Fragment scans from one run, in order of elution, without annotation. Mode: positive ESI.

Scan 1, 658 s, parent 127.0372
moz 127.0384; int 100.0
moz 108.0407; int 24.8
moz 109.0265; int 11.2
moz 102.9711; int 10.3
moz 84.9569; int 9.5
moz 88.0224; int 8.8
moz 88.9496; int 7.6
moz 84.9304; int 6.0
moz 82.0639; int 5.7
moz 78.9962; int 4.3

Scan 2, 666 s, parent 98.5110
moz 87.0037; int 100.0
moz 96.0083; int 53.3
moz 98.5103; int 52.7
moz 86.0081; int 9.5
moz 87.5042; int 9.1

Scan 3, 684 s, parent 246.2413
moz 246.2441; int 100.0
moz 228.2373; int 15.6
moz 154.0746; int 14.5
moz 120.0830; int 14.1
moz 88.0729; int 11.5
moz 98.0634; int 10.4
moz 225.0124; int 9.7
moz 165.1119; int 8.9
moz 206.0981; int 8.9
moz 181.0161; int 7.4
moz 198.0085; int 7.4
moz 108.0091; int 7.1
moz 177.0561; int 7.1
moz 215.0266; int 7.1

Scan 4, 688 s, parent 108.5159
moz 87.0044; int 100.0
moz 95.0095; int 34.6
moz 93.1205; int 16.8
moz 95.9896; int 11.2

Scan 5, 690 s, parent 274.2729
moz 274.2746; int 100.0
moz 255.2484; int 10.3
moz 106.0832; int 8.1
moz 230.1430; int 4.4
moz 253.8828; int 4.0
moz 208.0492; int 3.9
moz 190.1045; int 3.7
moz 191.8714; int 3.7
moz 252.9502; int 3.7
moz 233.1246; int 3.4
moz 237.0699; int 3.4
moz 186.9376; int 3.0
moz 235.1387; int 3.0
moz 189.9956; int 2.7

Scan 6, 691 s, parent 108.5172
moz 96.0095; int 100.0
moz 87.0008; int 91.2
moz 105.0147; int 25.0
moz 76.9993; int 22.1
moz 99.0127; int 14.7
moz 100.0727; int 9.6

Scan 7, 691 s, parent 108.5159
moz 87.0034; int 100.0
moz 96.0069; int 65.8
moz 105.0141; int 51.4
moz 86.0027; int 29.7
moz 82.9947; int 25.2
moz 90.9469; int 21.6

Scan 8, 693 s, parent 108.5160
moz 87.0024; int 100.0
moz 96.0076; int 68.6
moz 98.5118; int 46.5
moz 105.0153; int 12.4
moz 95.5175; int 10.1
moz 98.6975; int 10.1
moz 108.5164; int 8.9
moz 98.2007; int 4.3

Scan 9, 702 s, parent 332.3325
moz 136.9625; int 100.0
moz 203.8779; int 100.0
moz 312.0345; int 100.0
moz 241.1532; int 92.3
moz 171.9477; int 88.5
moz 259.8673; int 88.5
moz 273.1538; int 88.5
moz 92.0542; int 80.8
moz 140.0657; int 69.2
moz 241.0571; int 69.2
moz 310.9791; int 65.4
moz 284.1621; int 61.5
moz 166.0861; int 57.7
moz 238.0924; int 46.1

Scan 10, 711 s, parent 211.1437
moz 211.1477; int 100.0
moz 86.0977; int 14.5
moz 138.1447; int 8.4
moz 114.0918; int 5.9
moz 81.0673; int 5.1
moz 99.0636; int 4.7
moz 183.1484; int 4.7
moz 184.1504; int 4.5
moz 167.1228; int 3.7
moz 171.0541; int 3.5
moz 183.0778; int 3.5

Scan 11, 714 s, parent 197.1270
moz 197.1290; int 100.0
moz 127.0892; int 11.6
moz 125.1132; int 8.7
moz 98.0570; int 7.8
moz 142.9870; int 7.0
moz 195.1124; int 7.0
moz 156.9233; int 6.7
moz 181.9435; int 6.1
moz 172.9399; int 5.2
moz 83.0480; int 4.3

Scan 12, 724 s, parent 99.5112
moz 97.0083; int 100.0
moz 88.0049; int 20.5
moz 98.0060; int 10.8
moz 97.0637; int 8.9
moz 88.9987; int 8.4
moz 94.9381; int 7.8
moz 74.9374; int 7.6
moz 96.0079; int 7.0
moz 97.1254; int 7.0

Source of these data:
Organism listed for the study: Homo sapiens
Mass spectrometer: maXis
Material: culture supernatant
Extract: SPE, 100% methanol elution
Strain: Clostridium cadaveris CC44 001G
Medium: reinforced clostridial medium
Setting: anaerobic
Method: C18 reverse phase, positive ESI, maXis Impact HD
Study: HMP cultures full set
Tags: bacteria, cultures, gut
